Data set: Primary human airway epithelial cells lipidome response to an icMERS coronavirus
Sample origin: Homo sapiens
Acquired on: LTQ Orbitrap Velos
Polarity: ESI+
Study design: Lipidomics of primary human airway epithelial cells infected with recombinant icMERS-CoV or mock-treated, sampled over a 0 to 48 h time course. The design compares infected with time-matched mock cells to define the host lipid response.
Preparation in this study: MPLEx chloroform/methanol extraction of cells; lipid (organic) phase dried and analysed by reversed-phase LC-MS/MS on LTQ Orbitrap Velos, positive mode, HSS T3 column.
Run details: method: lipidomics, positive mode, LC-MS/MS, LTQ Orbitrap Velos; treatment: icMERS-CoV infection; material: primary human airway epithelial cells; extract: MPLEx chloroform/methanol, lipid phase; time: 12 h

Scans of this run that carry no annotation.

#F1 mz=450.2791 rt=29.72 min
BEGIN PEAKS
    207.087(100)
    414.139(5)
    415.271(53)
    431.466(8)
    432.430(27)
    433.333(32)
END PEAKS

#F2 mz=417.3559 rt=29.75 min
BEGIN PEAKS
    119.051(4)
    129.002(5)
    131.021(12)
    149.047(21)
    167.058(77)
    209.134(8)
    223.151(5)
    269.292(7)
    293.208(8)
    297.184(14)
    307.355(7)
    329.191(5)
    361.240(69)
    381.382(33)
    398.437(11)
    399.389(100)
    400.287(8)
END PEAKS

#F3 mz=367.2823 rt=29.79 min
BEGIN PEAKS
    109.133(6)
    123.083(10)
    137.132(6)
    149.056(6)
    151.152(11)
    165.081(9)
    179.191(6)
    191.104(6)
    193.142(8)
    207.236(7)
    233.220(5)
    247.271(8)
    265.283(7)
    279.306(6)
    283.268(6)
    293.269(9)
    307.289(9)
    311.205(6)
    323.375(7)
    331.291(23)
    349.287(100)
    367.280(96)
END PEAKS

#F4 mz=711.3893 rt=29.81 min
BEGIN PEAKS
    367.321(40)
    368.369(35)
    511.465(10)
    575.440(9)
    589.258(11)
    591.509(19)
    592.486(9)
    606.990(9)
    612.758(13)
    613.660(23)
    637.528(20)
    651.499(27)
    652.870(32)
    653.573(88)
    665.571(11)
    667.528(11)
    675.437(23)
    679.674(8)
    692.779(40)
    693.591(100)
    694.464(29)
    702.914(10)
END PEAKS

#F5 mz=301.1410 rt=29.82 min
BEGIN PEAKS
    136.987(4)
    140.142(4)
    147.114(4)
    171.224(5)
    203.173(14)
    217.236(13)
    223.176(12)
    239.275(8)
    240.299(13)
    241.259(6)
    243.064(5)
    245.197(16)
    257.289(6)
    263.790(8)
    265.133(4)
    270.338(12)
    273.199(6)
    282.348(43)
    283.246(100)
    284.178(15)
    291.853(6)
END PEAKS

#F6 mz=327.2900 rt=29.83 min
BEGIN PEAKS
    95.090(15)
    105.079(6)
    109.107(12)
    111.153(8)
    123.090(14)
    137.149(7)
    151.108(7)
    205.115(7)
    207.138(28)
    223.155(8)
    235.281(13)
    243.199(9)
    249.132(10)
    251.122(11)
    253.269(51)
    267.243(7)
    271.275(69)
    281.318(10)
    282.313(32)
    298.731(9)
    299.344(73)
    309.295(100)
END PEAKS

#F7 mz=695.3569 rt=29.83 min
BEGIN PEAKS
    102.128(100)
    117.070(5)
    184.073(24)
    387.181(5)
    575.501(6)
    597.488(4)
    637.342(9)
    695.346(95)
END PEAKS

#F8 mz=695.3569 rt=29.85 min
BEGIN PEAKS
    184.079(20)
    387.210(73)
    469.330(9)
    506.440(9)
    557.503(10)
    571.565(26)
    575.450(31)
    594.474(17)
    597.555(55)
    610.346(10)
    621.411(9)
    634.557(11)
    635.556(45)
    637.419(99)
    648.534(13)
    651.495(9)
    659.587(13)
    660.641(9)
    663.493(10)
    676.634(37)
    677.551(100)
    678.388(11)
END PEAKS

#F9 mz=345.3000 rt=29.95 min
BEGIN PEAKS
    205.191(5)
    251.227(4)
    254.169(20)
    255.163(8)
    327.271(100)
    328.303(8)
END PEAKS

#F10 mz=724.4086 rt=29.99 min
BEGIN PEAKS
    599.669(21)
    600.688(12)
    603.645(11)
    604.725(9)
    609.637(18)
    625.633(100)
    626.617(63)
    637.448(17)
    638.865(5)
    639.625(17)
    648.621(5)
    663.759(5)
    664.604(11)
    665.483(6)
    666.485(8)
    681.569(17)
    688.640(6)
    692.545(6)
    705.622(13)
    706.612(47)
    707.555(22)
END PEAKS

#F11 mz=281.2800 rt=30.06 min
BEGIN PEAKS
    71.066(12)
    81.089(16)
    83.087(11)
    95.134(15)
    97.113(18)
    109.115(14)
    111.151(14)
    123.128(18)
    137.063(11)
    151.146(12)
    179.149(8)
    183.201(7)
    197.213(10)
    205.036(7)
    206.187(8)
    207.128(21)
    221.127(13)
    223.227(5)
    235.268(16)
    245.264(26)
    253.181(6)
    263.283(100)
END PEAKS

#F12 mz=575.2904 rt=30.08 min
BEGIN PEAKS
    235.226(7)
    313.280(10)
    339.293(9)
    381.273(6)
    439.302(13)
    453.280(7)
    455.292(24)
    469.280(13)
    471.358(11)
    487.280(7)
    490.301(9)
    499.383(8)
    501.323(8)
    515.371(20)
    517.372(15)
    530.859(6)
    531.554(7)
    539.499(8)
    540.398(6)
    556.490(22)
    557.435(100)
    558.476(16)
END PEAKS

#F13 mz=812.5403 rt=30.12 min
BEGIN PEAKS
    184.070(8)
    207.955(64)
    454.331(5)
    605.739(84)
    627.651(44)
    645.719(6)
    714.693(33)
    725.633(100)
    727.507(6)
    794.655(9)
END PEAKS

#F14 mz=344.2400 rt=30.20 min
BEGIN PEAKS
    135.088(6)
    207.178(5)
    211.229(5)
    222.210(9)
    223.254(5)
    224.259(13)
    239.221(6)
    241.304(5)
    243.130(6)
    246.142(10)
    270.283(6)
    281.178(7)
    283.309(9)
    284.357(10)
    288.204(10)
    298.305(6)
    308.224(4)
    309.182(8)
    310.156(5)
    325.401(11)
    326.285(100)
    327.251(77)
END PEAKS

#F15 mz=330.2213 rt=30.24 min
BEGIN PEAKS
    95.086(6)
    109.101(4)
    268.301(5)
    282.316(8)
    294.316(10)
    312.326(100)
    330.221(18)
END PEAKS

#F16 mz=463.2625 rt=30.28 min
BEGIN PEAKS
    117.057(35)
    193.126(32)
    196.188(4)
    255.161(35)
    269.163(100)
    271.149(13)
    297.177(26)
    303.228(6)
    329.277(7)
    359.307(5)
    385.279(42)
    389.428(4)
    403.451(14)
    405.344(8)
    406.460(4)
    407.260(49)
    417.498(4)
    427.361(6)
    435.495(6)
    444.465(21)
    445.414(75)
    446.252(29)
END PEAKS

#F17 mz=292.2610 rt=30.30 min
BEGIN PEAKS
    109.978(8)
    111.119(7)
    131.003(14)
    169.163(10)
    176.215(7)
    177.108(7)
    179.078(7)
    180.230(12)
    193.227(10)
    199.176(6)
    204.262(10)
    215.200(7)
    221.207(10)
    229.239(9)
    232.282(22)
    233.149(11)
    247.217(14)
    250.242(12)
    257.229(7)
    273.282(18)
    274.231(100)
    275.190(63)
END PEAKS

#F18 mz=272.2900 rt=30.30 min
BEGIN PEAKS
    271.194(1)
    271.209(1)
    271.235(1)
    271.282(100)
    271.329(1)
    271.342(1)
    272.062(26)
    272.109(1)
    272.147(2)
    272.206(2)
    272.235(3)
    272.285(71)
END PEAKS

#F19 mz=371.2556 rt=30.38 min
BEGIN PEAKS
    129.029(8)
    147.064(5)
    231.188(8)
    241.104(7)
    245.187(14)
    249.074(11)
    259.187(22)
    279.238(5)
    283.147(10)
    297.314(7)
    309.210(11)
    310.360(7)
    311.291(10)
    313.211(8)
    315.323(15)
    328.350(9)
    329.199(9)
    335.296(14)
    343.326(10)
    353.322(100)
    354.260(17)
    355.097(45)
END PEAKS

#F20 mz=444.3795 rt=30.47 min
BEGIN PEAKS
    180.203(11)
    222.199(7)
    300.365(31)
    311.355(9)
    318.343(5)
    324.282(11)
    325.391(9)
    326.215(6)
    338.382(8)
    340.318(8)
    359.290(7)
    370.338(7)
    383.380(9)
    384.279(17)
    385.359(6)
    386.416(8)
    387.382(6)
    388.381(17)
    409.317(13)
    416.428(5)
    426.429(100)
    427.363(38)
END PEAKS

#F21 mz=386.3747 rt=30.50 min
BEGIN PEAKS
    131.147(7)
    256.245(6)
    266.335(4)
    282.310(14)
    312.293(5)
    326.323(7)
    328.356(5)
    330.388(6)
    344.305(4)
    350.345(11)
    351.406(7)
    354.436(8)
    358.374(5)
    368.383(100)
    369.321(40)
END PEAKS

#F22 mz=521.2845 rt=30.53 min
BEGIN PEAKS
    116.958(21)
    167.033(7)
    191.066(8)
    193.049(85)
    207.075(19)
    209.036(20)
    221.056(16)
    223.063(100)
    295.158(12)
    297.112(13)
    309.170(7)
    313.133(29)
    315.163(43)
    323.180(17)
    399.236(22)
    401.182(59)
    443.267(9)
    447.366(7)
    461.408(46)
    502.678(17)
    503.404(78)
    504.347(10)
END PEAKS

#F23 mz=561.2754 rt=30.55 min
BEGIN PEAKS
    367.214(5)
    371.161(4)
    420.489(8)
    441.257(100)
    442.281(6)
    457.270(4)
    473.041(4)
    483.270(4)
    487.425(4)
    499.458(6)
    501.315(14)
    502.762(4)
    503.489(8)
    505.261(5)
    525.511(7)
    542.495(19)
    543.456(69)
    544.480(10)
END PEAKS

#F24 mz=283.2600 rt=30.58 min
BEGIN PEAKS
    171.112(6)
    185.148(8)
    199.157(8)
    213.221(7)
    227.253(5)
    247.246(20)
    265.297(100)
END PEAKS

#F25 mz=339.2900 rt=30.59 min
BEGIN PEAKS
    109.147(5)
    111.085(6)
    177.111(5)
    191.177(4)
    207.147(4)
    217.235(6)
    219.107(25)
    235.167(4)
    247.232(5)
    255.234(6)
    261.136(18)
    265.233(10)
    279.138(16)
    281.154(5)
    283.183(11)
    303.279(17)
    311.220(4)
    321.261(100)
END PEAKS

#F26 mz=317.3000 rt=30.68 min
BEGIN PEAKS
    77.041(5)
    85.109(5)
    93.001(100)
    135.151(5)
    137.064(5)
    149.117(10)
    163.169(5)
    165.062(4)
    171.047(4)
    177.180(9)
    191.066(12)
    203.182(8)
    225.148(6)
    233.153(14)
    239.252(5)
    249.264(5)
    261.217(27)
    281.196(10)
    289.150(4)
    299.209(96)
    300.055(6)
    303.118(4)
END PEAKS

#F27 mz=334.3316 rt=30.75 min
BEGIN PEAKS
    109.118(5)
    113.026(5)
    123.139(8)
    165.173(5)
    168.977(5)
    171.114(5)
    208.180(11)
    212.215(5)
    238.278(7)
    250.200(7)
    252.209(7)
    260.310(7)
    264.306(10)
    278.294(5)
    288.291(5)
    292.141(5)
    298.672(10)
    299.311(24)
    306.293(8)
    316.240(50)
    317.222(100)
    334.334(39)
END PEAKS

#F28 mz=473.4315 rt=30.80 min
BEGIN PEAKS
    207.090(7)
    279.264(9)
    341.288(6)
    351.244(6)
    353.268(17)
    355.338(6)
    369.274(7)
    382.296(9)
    385.178(7)
    399.354(6)
    413.299(20)
    414.295(7)
    415.401(7)
    417.294(42)
    427.415(6)
    437.366(11)
    438.296(9)
    441.311(6)
    443.251(6)
    454.504(7)
    455.362(100)
    456.373(32)
END PEAKS

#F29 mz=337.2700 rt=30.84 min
BEGIN PEAKS
    95.113(9)
    123.146(7)
    151.105(7)
    165.217(8)
    193.160(9)
    205.159(6)
    207.261(7)
    211.231(7)
    225.224(8)
    233.287(11)
    253.206(6)
    259.125(14)
    263.316(7)
    277.223(8)
    279.195(9)
    281.286(10)
    291.337(12)
    295.285(6)
    301.293(26)
    307.279(46)
    319.275(100)
    320.306(9)
END PEAKS

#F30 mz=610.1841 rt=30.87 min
BEGIN PEAKS
    117.070(5)
    149.045(49)
    167.055(16)
    184.073(5)
    221.084(48)
    225.043(8)
    239.095(37)
    266.999(9)
    281.051(27)
    285.010(100)
    299.062(51)
    344.977(16)
    355.070(87)
    400.985(24)
    415.036(7)
    418.995(19)
END PEAKS

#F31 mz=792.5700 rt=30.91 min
BEGIN PEAKS
    605.625(15)
    606.643(15)
    607.646(100)
    774.606(14)
    792.568(13)
END PEAKS

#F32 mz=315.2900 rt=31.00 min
BEGIN PEAKS
    117.052(100)
    193.154(17)
    195.210(7)
    241.258(5)
    297.277(39)
END PEAKS

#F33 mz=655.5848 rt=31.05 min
BEGIN PEAKS
    193.125(4)
    205.155(5)
    207.076(9)
    221.187(5)
    309.241(9)
    311.231(4)
    327.248(4)
    339.248(4)
    413.369(6)
    415.251(12)
    515.366(11)
    517.517(6)
    533.381(5)
    535.386(30)
    599.423(18)
    637.440(34)
    638.393(100)
END PEAKS

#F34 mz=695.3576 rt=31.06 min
BEGIN PEAKS
    184.110(9)
    483.323(11)
    484.397(15)
    505.377(10)
    547.562(8)
    571.566(16)
    573.428(10)
    575.508(19)
    577.396(9)
    593.517(15)
    597.591(47)
    607.449(12)
    635.472(15)
    639.481(36)
    649.553(10)
    651.544(8)
    652.447(10)
    659.592(20)
    676.922(71)
    677.593(100)
    678.469(14)
    686.459(13)
END PEAKS

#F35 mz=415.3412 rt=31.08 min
BEGIN PEAKS
    97.102(10)
    109.068(8)
    111.135(8)
    131.018(52)
    193.117(9)
    199.232(6)
    207.145(7)
    249.217(13)
    267.259(100)
    277.255(12)
    293.201(28)
    295.198(18)
    311.208(14)
    337.246(11)
    341.347(28)
    355.337(54)
    356.378(8)
    359.187(6)
    396.393(15)
    397.354(54)
    398.384(7)
    415.338(35)
END PEAKS

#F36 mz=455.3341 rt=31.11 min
BEGIN PEAKS
    201.103(12)
    222.102(26)
    247.196(9)
    283.141(6)
    307.253(9)
    337.350(6)
    351.265(9)
    352.429(26)
    356.382(7)
    357.395(10)
    367.318(8)
    377.255(10)
    381.404(8)
    395.274(21)
    396.418(7)
    397.362(8)
    399.337(15)
    409.459(13)
    419.366(10)
    436.434(14)
    437.388(100)
    438.329(23)
END PEAKS

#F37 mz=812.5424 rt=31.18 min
BEGIN PEAKS
    184.030(21)
    207.957(83)
    605.662(84)
    627.630(58)
    645.648(7)
    714.706(38)
    725.609(100)
    753.729(4)
    794.593(17)
    795.630(4)
END PEAKS

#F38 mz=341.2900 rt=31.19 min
BEGIN PEAKS
    105.137(5)
    117.074(4)
    209.165(5)
    219.183(9)
    221.149(31)
    223.239(6)
    235.172(5)
    237.196(5)
    245.124(7)
    247.193(5)
    253.234(7)
    263.242(8)
    267.321(14)
    281.300(11)
    283.076(5)
    285.321(26)
    295.311(7)
    299.300(4)
    313.360(10)
    322.370(15)
    323.277(100)
    324.218(8)
END PEAKS

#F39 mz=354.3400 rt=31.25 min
BEGIN PEAKS
    103.143(7)
    175.080(5)
    294.251(4)
    309.308(12)
    319.306(30)
    326.365(6)
    336.315(100)
    337.300(63)
END PEAKS

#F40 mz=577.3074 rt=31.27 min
BEGIN PEAKS
    231.119(9)
    232.183(6)
    322.288(5)
    336.248(8)
    439.322(29)
    440.284(16)
    457.344(100)
    483.378(4)
    517.489(5)
    545.522(5)
    558.513(9)
    559.424(53)
    560.470(5)
END PEAKS

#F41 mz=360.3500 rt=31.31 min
BEGIN PEAKS
    85.122(24)
    97.098(16)
    109.077(5)
    111.121(6)
    115.053(100)
    191.171(11)
    193.132(4)
    207.155(5)
    234.223(4)
    238.171(6)
    240.215(4)
    256.258(4)
    297.219(7)
    303.202(5)
    304.197(6)
    314.244(22)
    315.278(5)
    318.316(6)
    324.385(6)
    325.284(15)
    342.303(93)
    343.213(43)
END PEAKS

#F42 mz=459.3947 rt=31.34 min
BEGIN PEAKS
    117.119(7)
    131.109(6)
    219.094(8)
    233.186(10)
    328.407(22)
    329.320(6)
    337.307(12)
    339.292(29)
    341.255(8)
    353.115(7)
    355.387(8)
    363.370(8)
    381.268(10)
    385.250(14)
    399.283(13)
    401.335(15)
    403.229(50)
    413.341(11)
    440.367(8)
    441.340(100)
    442.303(31)
    459.391(75)
END PEAKS

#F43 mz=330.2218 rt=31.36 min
BEGIN PEAKS
    135.100(5)
    149.077(9)
    177.095(9)
    189.156(5)
    191.147(7)
    203.204(14)
    205.122(7)
    209.166(5)
    211.232(24)
    219.233(8)
    233.194(5)
    247.288(5)
    253.008(8)
    255.096(7)
    273.304(7)
    275.261(8)
    313.209(100)
    314.195(5)
END PEAKS

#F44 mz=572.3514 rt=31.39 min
BEGIN PEAKS
    423.337(10)
    425.364(13)
    437.413(10)
    452.342(12)
    453.395(9)
    473.429(16)
    485.345(9)
    487.406(13)
    488.234(9)
    509.476(13)
    512.287(19)
    513.256(15)
    514.448(17)
    528.761(10)
    537.385(33)
    538.398(10)
    544.421(8)
    553.482(25)
    554.544(100)
    555.354(68)
    563.369(95)
    564.086(47)
END PEAKS

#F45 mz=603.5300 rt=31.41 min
BEGIN PEAKS
    247.269(3)
    265.246(13)
    266.043(3)
    321.397(3)
    339.322(4)
    341.225(5)
    383.278(3)
    401.325(3)
    477.167(3)
    491.503(4)
    499.480(13)
    515.468(3)
    517.465(9)
    518.441(5)
    529.517(6)
    541.286(3)
    543.333(8)
    545.436(8)
    567.535(8)
    585.493(36)
    586.524(21)
    603.524(100)
END PEAKS

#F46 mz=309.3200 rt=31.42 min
BEGIN PEAKS
    83.090(12)
    95.131(17)
    105.135(7)
    109.110(24)
    123.161(29)
    137.170(9)
    165.180(21)
    179.229(5)
    205.142(14)
    211.249(5)
    225.286(4)
    231.101(42)
    235.246(9)
    239.222(5)
    249.304(7)
    251.251(18)
    263.203(7)
    267.310(11)
    273.299(7)
    277.329(8)
    291.274(100)
    292.103(4)
END PEAKS

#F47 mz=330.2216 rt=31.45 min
BEGIN PEAKS
    209.043(6)
    210.106(15)
    212.187(5)
    270.263(5)
    312.321(100)
    313.183(13)
END PEAKS

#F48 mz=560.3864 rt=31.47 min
BEGIN PEAKS
    326.282(18)
    327.272(13)
    365.255(10)
    366.310(13)
    419.455(18)
    426.241(10)
    429.503(11)
    441.371(11)
    442.418(11)
    459.484(12)
    473.386(18)
    475.387(25)
    483.462(10)
    497.385(13)
    500.346(21)
    502.476(16)
    517.406(12)
    524.391(12)
    525.349(20)
    541.705(38)
    542.475(100)
    543.413(93)
END PEAKS

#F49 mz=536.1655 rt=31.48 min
BEGIN PEAKS
    117.070(13)
    149.045(49)
    167.055(17)
    221.084(8)
    223.063(11)
    239.095(7)
    281.051(51)
    299.062(100)
    341.018(7)
    344.976(20)
    359.028(15)
    415.036(44)
END PEAKS

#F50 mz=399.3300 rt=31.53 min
BEGIN PEAKS
    193.172(9)
    199.064(15)
    219.168(4)
    245.270(4)
    255.160(23)
    269.214(7)
    273.165(7)
    299.176(93)
    323.356(10)
    339.382(6)
    343.350(8)
    353.362(21)
    363.343(11)
    381.360(100)
    382.332(10)
END PEAKS

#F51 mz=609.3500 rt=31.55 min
BEGIN PEAKS
    221.137(4)
    279.144(19)
    355.081(100)
    367.287(5)
    371.235(6)
    383.272(8)
    424.512(10)
    457.288(10)
    475.434(5)
    489.314(7)
    521.418(8)
    524.355(30)
    525.476(11)
    533.478(8)
    549.530(14)
    551.556(8)
    553.452(7)
    577.369(5)
    590.670(13)
    591.457(75)
    592.470(22)
    593.231(5)
END PEAKS

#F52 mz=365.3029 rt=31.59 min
BEGIN PEAKS
    97.116(7)
    109.148(5)
    111.029(6)
    123.098(10)
    137.153(5)
    151.137(7)
    245.298(4)
    261.148(10)
    265.159(5)
    277.313(13)
    281.283(5)
    291.347(8)
    297.275(6)
    305.314(9)
    307.351(24)
    309.225(20)
    323.384(4)
    329.333(13)
    347.292(100)
    348.289(7)
END PEAKS

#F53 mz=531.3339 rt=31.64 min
BEGIN PEAKS
    411.304(5)
    441.404(5)
    457.301(5)
    471.235(9)
    473.489(9)
    475.295(100)
    496.274(4)
    497.370(5)
    499.353(5)
    512.809(11)
    513.487(40)
    514.430(26)
END PEAKS

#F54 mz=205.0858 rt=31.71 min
BEGIN PEAKS
    95.111(12)
    111.061(16)
    135.140(44)
    145.140(8)
    149.118(100)
    159.136(9)
    162.109(12)
    163.169(38)
    163.964(9)
    169.169(8)
    170.173(7)
    177.057(22)
    187.158(67)
    195.141(5)
    200.095(6)
    201.023(11)
    202.206(14)
END PEAKS

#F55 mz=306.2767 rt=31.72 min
BEGIN PEAKS
    108.083(6)
    138.133(5)
    151.174(7)
    166.088(75)
    207.151(8)
    208.225(13)
    213.268(7)
    222.248(11)
    236.274(7)
    243.229(8)
    248.279(9)
    250.205(20)
    261.273(14)
    264.085(27)
    270.275(5)
    271.260(13)
    277.811(5)
    287.342(9)
    288.239(100)
    289.191(55)
    292.336(5)
    302.164(6)
END PEAKS

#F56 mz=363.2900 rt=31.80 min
BEGIN PEAKS
    148.996(8)
    166.211(5)
    191.202(4)
    221.234(6)
    222.202(59)
    223.222(50)
    247.124(23)
    265.196(9)
    303.281(5)
    305.320(6)
    306.311(69)
    307.264(100)
    317.366(5)
    319.196(6)
    321.330(5)
    327.348(6)
    345.258(65)
    346.304(8)
END PEAKS

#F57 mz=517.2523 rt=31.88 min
BEGIN PEAKS
    117.011(11)
    321.129(53)
    323.139(100)
    439.206(7)
    499.385(10)
END PEAKS

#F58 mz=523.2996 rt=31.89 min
BEGIN PEAKS
    193.104(10)
    195.173(29)
    221.142(24)
    325.228(36)
    400.362(5)
    401.316(100)
    463.349(7)
    504.772(7)
    505.430(32)
    506.336(11)
END PEAKS

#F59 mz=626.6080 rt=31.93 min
BEGIN PEAKS
    284.299(19)
    326.221(7)
    400.747(8)
    495.445(7)
    521.511(19)
    522.428(7)
    538.469(7)
    539.503(18)
    541.221(17)
    542.328(8)
    550.388(14)
    552.387(12)
    563.407(10)
    566.562(22)
    568.410(8)
    570.598(10)
    590.455(9)
    591.414(13)
    594.530(7)
    596.569(7)
    608.464(100)
    609.523(72)
END PEAKS

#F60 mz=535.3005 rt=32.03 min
BEGIN PEAKS
    167.091(7)
    193.119(8)
    207.128(18)
    297.224(9)
    311.256(9)
    337.243(10)
    399.263(5)
    413.259(18)
    415.266(100)
    457.374(4)
    475.446(5)
    516.504(5)
    517.459(23)
    518.412(4)
END PEAKS

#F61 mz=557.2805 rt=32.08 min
BEGIN PEAKS
    274.284(8)
    283.283(10)
    361.228(7)
    362.249(18)
    363.244(20)
    371.344(12)
    372.411(7)
    407.401(11)
    425.368(9)
    427.415(7)
    439.486(7)
    469.464(8)
    495.544(7)
    497.378(17)
    499.375(11)
    500.509(10)
    521.393(13)
    525.409(7)
    538.515(41)
    539.563(100)
    540.463(27)
    549.094(7)
END PEAKS

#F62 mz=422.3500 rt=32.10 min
BEGIN PEAKS
    105.070(11)
    164.107(100)
    165.110(98)
    166.114(28)
    283.281(8)
    284.285(8)
    301.293(9)
    302.296(13)
    386.331(4)
    404.344(16)
END PEAKS

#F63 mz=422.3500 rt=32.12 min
BEGIN PEAKS
    105.062(8)
    164.096(100)
    165.106(88)
    166.124(21)
    300.298(5)
    301.322(14)
    302.314(10)
    403.409(20)
    404.382(24)
END PEAKS
